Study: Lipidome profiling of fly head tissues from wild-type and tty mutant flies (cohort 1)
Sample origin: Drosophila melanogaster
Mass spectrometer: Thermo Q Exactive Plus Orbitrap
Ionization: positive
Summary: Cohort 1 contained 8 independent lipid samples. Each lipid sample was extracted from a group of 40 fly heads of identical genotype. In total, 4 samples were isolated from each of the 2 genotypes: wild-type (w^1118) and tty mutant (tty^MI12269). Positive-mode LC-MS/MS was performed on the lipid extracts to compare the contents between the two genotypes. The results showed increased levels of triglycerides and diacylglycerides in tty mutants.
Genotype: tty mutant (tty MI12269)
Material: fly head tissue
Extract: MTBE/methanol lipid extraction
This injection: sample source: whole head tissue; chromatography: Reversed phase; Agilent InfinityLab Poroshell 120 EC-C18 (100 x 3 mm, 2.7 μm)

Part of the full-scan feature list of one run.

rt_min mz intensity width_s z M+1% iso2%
14.34 580.567 7.8e5 9 1 36 7
14.34 672.520 6.1e5 7 1 42 11
14.37 754.573 7.6e5 11 1 47 -
14.37 650.535 7.1e5 10 1 40 -
14.38 636.556 7.2e6 10 1 42 7
14.38 748.585 6.0e5 10 1 72 24
14.43 832.240 2.5e6 9 1 78 59
14.45 758.605 2.8e7 9 1 48 12
14.45 586.541 2.5e6 8 1 38 8
14.45 624.556 1.8e6 13 - - -
14.45 576.572 8.6e5 9 1 48 9
14.46 594.582 4.0e6 8 1 40 -
14.46 774.601 2.9e6 10 1 48 13
14.46 780.587 6.9e5 9 1 50 10
14.46 756.635 5.9e5 12 - - -
14.52 612.556 3.9e7 9 1 41 9
14.52 626.535 4.7e6 9 1 38 8
14.52 577.519 2.2e6 9 1 42 10
14.52 339.289 2.2e6 11 1 26 3
14.52 313.274 2.0e6 9 1 21 -
14.52 617.511 1.2e6 7 1 45 9
14.52 640.588 1.1e6 8 1 53 12
14.52 595.530 1.1e6 8 1 37 -
14.52 906.259 1.0e6 10 1 87 59
14.52 419.316 8.1e5 71 - - -
14.52 782.650 7.7e5 11 1 48 -
14.52 625.560 7.3e5 13 - - -
14.63 638.572 6.6e6 11 1 44 -
14.63 626.572 3.2e6 10 1 43 9
14.63 760.622 2.9e6 11 1 50 12
14.63 652.551 1.8e6 9 - - -
14.63 734.607 1.7e6 11 1 46 -
14.63 746.472 1.4e6 11 1 68 19
14.68 548.504 4.5e6 10 1 37 8
14.68 700.551 1.3e6 9 1 48 10
14.68 640.551 1.3e6 10 1 35 7
14.68 599.504 8.5e5 19 1 44 9
14.68 653.555 7.8e5 9 - - -
14.68 752.640 6.0e5 12 - - -
14.74 784.667 8.0e5 10 1 55 -
14.77 614.573 1.4e6 10 1 46 -
14.77 666.567 1.0e6 13 1 44 10
14.77 628.552 6.3e5 11 1 43 9
14.80 641.591 6.9e5 10 1 19 -
14.84 654.567 5.3e6 9 1 43 10
14.84 640.588 1.6e6 10 - - -
14.85 780.672 8.3e5 12 1 55 -
14.85 692.583 8.1e5 11 1 50 11
14.85 338.342 7.8e5 66 - - -
14.85 642.567 6.7e5 9 1 44 12
14.91 850.535 1.1e6 9 1 71 23
14.91 680.583 2.0e6 10 1 45 6
14.96 668.583 3.2e6 11 1 45 9
14.96 806.687 6.5e5 13 1 52 -
14.97 656.583 4.8e6 10 1 43 10
14.97 707.601 7.7e5 11 1 20 -
15.03 642.604 7.1e5 10 - - -
15.04 694.598 3.5e6 10 1 47 7
15.04 706.598 1.5e6 12 - - -
15.04 752.676 6.7e5 11 - - -
15.06 682.598 1.3e7 9 1 46 11
15.10 670.598 2.8e6 10 1 45 11
15.10 814.671 2.7e6 10 1 64 19
15.10 720.614 2.3e6 11 1 46 -
15.10 808.703 1.2e6 12 1 52 -
15.10 835.722 7.0e5 10 - - -
15.14 708.614 1.8e7 9 1 49 11
15.14 834.718 1.3e6 11 - - -
15.14 954.597 9.3e5 9 1 83 33
15.15 698.619 1.2e6 6 1 14 -
15.15 766.692 9.9e5 13 1 56 -
15.15 778.692 9.0e5 9 1 48 -
15.17 696.614 1.2e7 7 1 47 -
15.17 744.592 1.3e6 9 - - -
15.17 792.708 1.1e6 16 1 50 -
15.17 712.646 9.3e5 4 1 62 15
15.17 860.734 8.7e5 7 1 53 -
15.21 684.614 3.8e7 9 1 46 11
15.21 734.629 8.7e6 11 1 50 -
15.21 745.596 6.8e5 9 - - -
15.21 689.570 6.3e5 8 1 48 14
15.22 754.692 2.0e6 10 1 56 15
15.22 724.635 8.3e5 6 1 16 -
15.23 738.661 1.1e6 4 - - -
15.26 722.629 9.2e6 10 1 48 -
15.26 768.707 3.0e6 10 1 56 16
15.30 710.629 7.2e7 7 1 48 12
15.30 794.723 5.1e6 8 1 58 16
15.30 780.707 3.9e6 7 1 51 -
15.30 760.645 2.1e6 9 1 55 -
15.30 836.734 1.3e6 9 1 58 -
15.30 715.584 9.8e5 9 - - -
15.30 698.630 1.4e7 8 1 49 12
15.30 748.644 4.2e6 8 1 47 -
15.30 862.749 1.1e6 8 1 51 -
15.30 764.676 9.5e5 5 1 68 -
15.30 786.660 7.6e5 8 1 44 -
15.35 736.645 6.7e7 9 1 50 -
15.35 820.738 4.0e6 11 1 58 15
15.35 806.723 3.1e6 8 1 58 -
15.35 739.653 1.3e6 6 - - -
15.35 741.600 1.0e6 7 1 39 13
15.37 775.663 7.0e5 10 - - -
15.42 762.660 3.4e7 8 1 53 -
15.42 724.645 2.6e7 9 1 49 11
15.42 774.660 1.4e6 11 - - -
15.42 832.738 1.2e6 8 - - -
15.42 741.679 7.5e5 2 1 32 7
15.42 765.669 6.7e5 4 - - -
15.45 712.645 9.5e7 8 1 49 13
15.45 750.660 1.7e7 8 1 51 12
15.45 796.738 1.0e7 4 - - -
15.45 788.676 9.2e6 9 1 55 15
15.45 782.723 6.5e6 4 1 53 15
15.45 467.409 2.3e6 9 1 29 6
15.45 798.745 1.8e6 2 1 17 -
15.45 766.691 1.6e6 2 1 58 -
15.45 846.754 1.6e6 7 1 59 -
15.45 717.600 8.7e5 4 1 50 16
15.45 833.742 6.2e5 8 - - -
15.51 738.660 1.6e8 5 1 50 14
15.51 822.754 1.5e7 7 1 55 -
15.51 808.738 1.0e7 5 1 55 -
15.51 776.675 9.8e6 7 1 54 11
15.51 797.742 5.3e6 5 - - -
15.51 448.327 3.6e6 2 - - -
15.51 814.691 2.0e6 7 1 53 14
15.51 493.425 1.5e6 8 1 36 -
15.51 743.616 1.3e6 7 1 48 -
15.51 754.655 9.6e5 4 1 38 -
15.51 537.879 9.2e5 4 - - -
15.51 864.764 7.3e5 7 1 63 -
15.51 825.765 6.0e5 3 - - -
15.51 890.781 5.7e5 10 1 56 -
15.57 764.676 1.2e8 9 1 53 -
15.57 726.661 1.9e7 9 1 51 14
15.57 767.684 3.0e6 8 1 14 -
15.57 780.672 8.1e5 7 1 59 -
15.62 790.691 8.2e7 8 1 55 -
15.62 752.676 3.8e7 8 1 51 14
15.62 812.655 1.0e7 8 1 57 19
15.62 834.754 6.2e6 9 1 55 -
15.62 802.691 3.2e6 8 1 60 -
15.62 795.628 1.3e6 6 1 70 21
15.62 769.631 1.1e6 9 1 56 -
15.62 449.330 8.9e5 3 - - -
15.62 882.733 5.9e5 3 1 64 16
15.63 848.770 1.1e7 7 1 56 -
15.63 874.785 5.9e6 3 1 52 -
15.63 462.342 4.4e6 3 1 24 -
15.63 860.770 3.6e6 3 1 61 -
15.63 593.942 1.0e6 3 - - -
15.63 806.686 8.3e5 4 - - -
15.63 795.647 8.1e5 5 1 64 12
15.63 597.936 7.4e5 2 - - -
15.67 778.691 3.4e7 8 1 55 -
15.67 816.707 2.7e7 8 1 58 -
15.67 900.801 1.2e6 5 1 53 -
15.67 794.723 1.0e6 3 - - -
15.67 781.699 9.2e5 3 1 16 -
15.67 565.911 8.5e5 6 - - -
15.67 886.785 6.8e5 8 1 84 -
15.68 740.676 8.8e7 6 1 48 13
15.68 810.754 6.3e6 6 1 62 17
15.68 795.727 8.7e5 3 - - -
15.68 745.632 7.4e5 5 1 52 11
15.68 496.444 6.6e5 8 1 20 -
15.72 766.692 2.1e8 9 1 54 15
15.72 850.785 1.8e7 8 1 59 18
15.72 804.707 1.3e7 10 1 60 -
15.72 836.769 1.2e7 8 1 58 18
15.72 824.770 9.2e6 8 1 59 17
15.72 842.723 5.1e6 9 1 59 -
15.72 495.441 1.9e6 8 - - -
15.72 782.687 1.4e6 3 1 52 -
15.72 771.647 1.2e6 7 1 55 12
15.76 521.456 2.0e6 10 - - -
15.76 808.702 1.5e6 6 - - -
15.81 792.707 1.9e8 11 1 55 -
15.81 754.692 1.1e7 9 - - -
15.81 795.715 5.5e6 10 - - -
15.81 830.722 3.5e6 11 - - -
15.81 547.472 1.0e6 10 - - -
15.81 522.460 7.0e5 11 - - -
15.81 809.706 6.2e5 3 - - -
15.86 808.702 1.8e6 4 1 69 17
15.86 797.662 9.5e5 10 1 59 17
15.86 796.720 7.3e5 9 - - -
15.87 818.722 1.4e8 4 1 58 -
15.87 780.707 4.1e7 4 1 55 16
15.87 876.801 1.7e7 4 1 63 20
15.87 902.816 9.3e6 4 1 69 19
15.87 862.785 9.2e6 4 1 70 -
15.87 888.801 6.3e6 4 1 57 -
15.87 755.695 5.4e6 9 1 26 5
15.87 821.731 4.8e6 4 1 11 -
15.87 831.726 1.9e6 11 - - -
15.87 823.678 9.0e5 4 1 47 21
15.87 856.738 6.4e5 4 1 71 -
15.87 875.789 6.3e5 4 - - -
